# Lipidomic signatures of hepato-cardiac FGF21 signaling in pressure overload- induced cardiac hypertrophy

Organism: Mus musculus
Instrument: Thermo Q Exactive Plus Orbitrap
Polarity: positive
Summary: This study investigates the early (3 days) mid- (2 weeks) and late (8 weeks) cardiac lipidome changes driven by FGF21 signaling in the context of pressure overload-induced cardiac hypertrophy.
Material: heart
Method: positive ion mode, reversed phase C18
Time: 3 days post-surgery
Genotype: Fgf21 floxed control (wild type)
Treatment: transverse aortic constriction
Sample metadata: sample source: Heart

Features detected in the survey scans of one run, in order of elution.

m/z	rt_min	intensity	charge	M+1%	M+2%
374.253	8.10	9.6e4	-	-	-
418.279	8.10	8.9e4	-	-	-
805.641	8.10	8.6e4	-	-	-
625.519	8.10	8.1e4	-	-	-
169.170	8.11	7.9e5	-	-	-
171.185	8.11	5.6e5	-	-	-
706.541	8.11	3.7e5	1	50	-
772.528	8.11	3.6e5	1	46	-
754.539	8.11	2.2e5	-	-	-
360.237	8.11	1.1e5	-	-	-
208.133	8.11	1.0e5	-	-	-
364.232	8.11	9.5e4	-	-	-
362.253	8.11	8.9e4	-	-	-
837.647	8.11	7.5e4	-	-	-
376.268	8.11	6.9e4	-	-	-
434.274	8.11	6.5e4	-	-	-
476.321	8.11	6.1e4	-	-	-
513.842	8.13	4.9e5	-	-	-
458.375	8.13	2.3e5	1	32	32
152.107	8.13	1.5e5	-	-	-
332.206	8.13	1.1e5	-	-	-
184.985	8.13	9.1e4	-	-	-
366.248	8.13	9.0e4	-	-	-
186.058	8.16	6.7e5	1	8	-
745.584	8.16	3.7e5	-	-	-
162.076	8.16	2.2e5	-	-	-
848.613	8.16	1.3e5	-	-	-
167.118	8.16	1.2e5	-	-	-
404.263	8.16	9.9e4	-	-	-
468.389	8.16	9.6e4	-	-	-
432.295	8.16	8.5e4	-	-	-
334.221	8.16	8.3e4	-	-	-
812.556	8.16	6.8e4	-	-	-
764.557	8.17	6.8e5	1	42	-
788.520	8.17	4.2e5	1	51	-
800.628	8.17	3.4e5	1	50	-
632.525	8.17	1.8e5	-	-	-
178.122	8.17	1.6e5	-	-	-
655.566	8.17	1.1e5	1	51	-
719.605	8.17	1.1e5	-	-	-
460.268	8.17	1.0e5	-	-	-
853.642	8.17	9.5e4	-	-	-
390.248	8.17	8.2e4	-	-	-
330.336	8.17	6.7e4	-	-	-
826.643	8.19	1.5e5	1	47	-
935.684	8.19	9.4e4	1	62	-
229.227	8.19	7.9e4	-	-	-
225.209	8.19	7.1e4	-	-	-
932.622	8.19	7.0e4	-	-	-
921.668	8.21	1.5e5	1	56	-
352.232	8.21	7.2e4	-	-	-
830.638	8.22	2.9e5	1	47	-
629.550	8.22	2.0e5	1	38	-
826.574	8.22	1.4e5	1	55	-
906.606	8.22	8.5e4	-	-	-
657.528	8.22	6.1e4	-	-	-
852.658	8.24	3.0e5	1	53	-
348.237	8.24	8.1e4	-	-	-
832.563	8.26	1.1e5	1	58	-
779.614	8.28	4.5e5	1	50	-
746.510	8.28	2.6e5	1	59	-
893.636	8.28	1.1e5	-	-	-
892.653	8.29	1.2e6	1	55	-
800.559	8.29	8.6e5	1	57	18
872.553	8.29	3.4e5	1	52	-
714.166	8.29	1.9e5	-	-	-
535.875	8.29	1.7e5	-	-	-
732.556	8.31	6.6e5	1	43	-
674.511	8.31	1.6e5	-	-	-
528.410	8.31	1.6e5	-	-	-
584.298	8.31	9.4e4	-	-	-
806.607	8.33	8.7e5	1	56	-
390.310	8.33	3.3e5	2	38	-
535.625	8.33	3.2e5	-	-	-
150.127	8.33	2.7e5	-	-	-
1448.044	8.33	2.0e5	1	104	-
583.508	8.33	1.7e5	-	-	-
771.600	8.34	2.6e5	-	-	-
656.525	8.34	1.5e5	-	-	-
1280.857	8.36	3.3e5	-	-	-
1281.358	8.36	2.0e5	-	-	-
833.604	8.39	7.6e5	-	-	-
833.801	8.39	7.4e5	-	-	-
502.292	8.39	1.7e5	-	-	-
935.718	8.41	2.8e5	-	-	-
195.139	8.41	1.3e5	-	-	-
209.024	8.42	3.4e5	-	-	-
226.120	8.42	3.2e5	-	-	-
1279.854	8.42	3.0e5	2	116	-
208.522	8.42	2.4e5	-	-	-
808.586	8.44	9.0e5	-	-	-
838.589	8.44	8.1e5	-	-	-
834.324	8.44	6.5e5	1	61	-
209.022	8.44	2.4e5	-	-	-
836.391	8.45	3.9e5	-	-	-
208.771	8.46	1.1e6	-	-	-
609.524	8.46	2.1e5	-	-	-
704.558	8.46	1.8e5	-	-	-
858.587	8.48	6.6e5	-	-	-
786.592	8.48	2.8e5	-	-	-
534.722	8.48	2.4e5	-	-	-
814.562	8.48	2.0e5	-	-	-
161.107	8.48	1.6e5	-	-	-
768.553	8.50	1.4e6	1	45	15
819.611	8.50	5.4e5	-	-	-
178.159	8.50	1.4e5	-	-	-
152.070	8.50	1.2e5	-	-	-
195.658	8.50	1.2e5	-	-	-
860.595	8.54	1.3e6	1	50	-
1465.165	8.54	2.1e5	1	97	-
167.118	8.54	1.2e5	-	-	-
1484.102	8.57	1.4e6	1	75	44
171.149	8.57	5.7e5	-	-	-
696.578	8.57	3.8e5	-	-	-
1478.149	8.57	2.5e5	1	108	-
150.127	8.57	1.8e5	-	-	-
1458.086	8.57	1.7e5	-	-	-
195.122	8.57	1.6e5	-	-	-
362.216	8.57	6.7e4	-	-	-
780.553	8.58	1.3e6	1	51	-
574.917	8.58	4.6e5	2	82	-
195.547	8.58	4.1e5	-	-	-
789.765	8.58	3.8e5	-	-	-
195.660	8.58	1.8e5	-	-	-
195.545	8.58	1.8e5	-	-	-
399.250	8.58	1.7e5	-	-	-
1149.831	8.58	1.2e5	-	-	-
1224.365	8.58	1.1e5	-	-	-
212.212	8.58	9.9e4	-	-	-
195.798	8.58	9.1e4	-	-	-
274.164	8.58	8.2e4	-	-	-
790.774	8.60	5.1e5	1	72	28
1230.341	8.60	1.9e5	2	83	-
572.436	8.60	1.3e5	-	-	-
183.766	8.60	1.1e5	-	-	-
210.196	8.60	1.0e5	-	-	-
735.220	8.60	9.2e4	-	-	-
540.447	8.60	7.2e4	-	-	-
792.619	8.62	4.8e5	-	-	-
367.307	8.62	3.4e5	2	35	-
458.471	8.62	1.1e5	-	-	-
865.577	8.62	1.0e5	-	-	-
772.524	8.64	3.7e5	1	45	-
856.560	8.64	2.7e5	-	-	-
1491.113	8.64	1.2e5	1	110	57
703.575	8.64	9.8e4	-	-	-
1180.324	8.64	9.6e4	-	-	-
512.415	8.64	8.0e4	-	-	-
180.102	8.64	7.0e4	-	-	-
260.149	8.64	6.9e4	-	-	-
809.588	8.65	3.9e5	-	-	-
779.565	8.65	1.4e5	-	-	-
873.558	8.65	1.3e5	-	-	-
606.553	8.65	1.2e5	-	-	-
222.148	8.65	1.0e5	-	-	-
224.128	8.66	1.1e6	-	-	-
368.424	8.66	2.3e5	-	-	-
793.623	8.66	2.2e5	-	-	-
424.487	8.66	1.9e5	-	-	-
344.227	8.66	1.6e5	-	-	-
778.604	8.66	1.5e5	-	-	-
747.572	8.66	9.6e4	-	-	-
269.210	8.66	9.0e4	-	-	-
838.554	8.66	7.8e4	-	-	-
151.096	8.66	7.5e4	-	-	-
170.154	8.66	6.9e4	-	-	-
269.247	8.66	6.9e4	-	-	-
229.227	8.66	6.3e4	-	-	-
327.007	8.68	1.0e5	-	-	-
337.273	8.68	9.0e4	-	-	-
879.640	8.68	7.9e4	-	-	-
328.196	8.68	7.6e4	-	-	-
490.085	8.68	7.4e4	-	-	-
817.595	8.68	6.9e4	-	-	-
348.237	8.68	6.3e4	-	-	-
759.558	8.69	2.0e5	-	-	-
372.222	8.69	1.2e5	-	-	-
180.138	8.69	1.2e5	-	-	-
616.463	8.69	1.2e5	-	-	-
1186.856	8.69	8.0e4	-	-	-
162.127	8.69	6.4e4	-	-	-
840.574	8.71	3.1e5	1	64	-
1434.087	8.71	2.3e5	1	98	36
239.148	8.71	2.1e5	-	-	-
440.357	8.71	1.5e5	-	-	-
199.075	8.71	1.5e5	-	-	-
486.503	8.71	1.4e5	-	-	-
178.122	8.71	1.4e5	-	-	-
719.579	8.71	1.2e5	-	-	-
1193.333	8.71	1.0e5	2	72	-
394.352	8.71	9.5e4	-	-	-
826.553	8.71	8.7e4	-	-	-
1243.850	8.71	7.7e4	-	-	-
199.208	8.71	6.1e4	-	-	-
195.122	8.72	1.5e5	-	-	-
1492.183	8.72	1.4e5	-	-	-
730.573	8.72	1.2e5	-	-	-
186.851	8.72	1.2e5	-	-	-
286.310	8.72	1.0e5	-	-	-
674.479	8.72	9.5e4	-	-	-
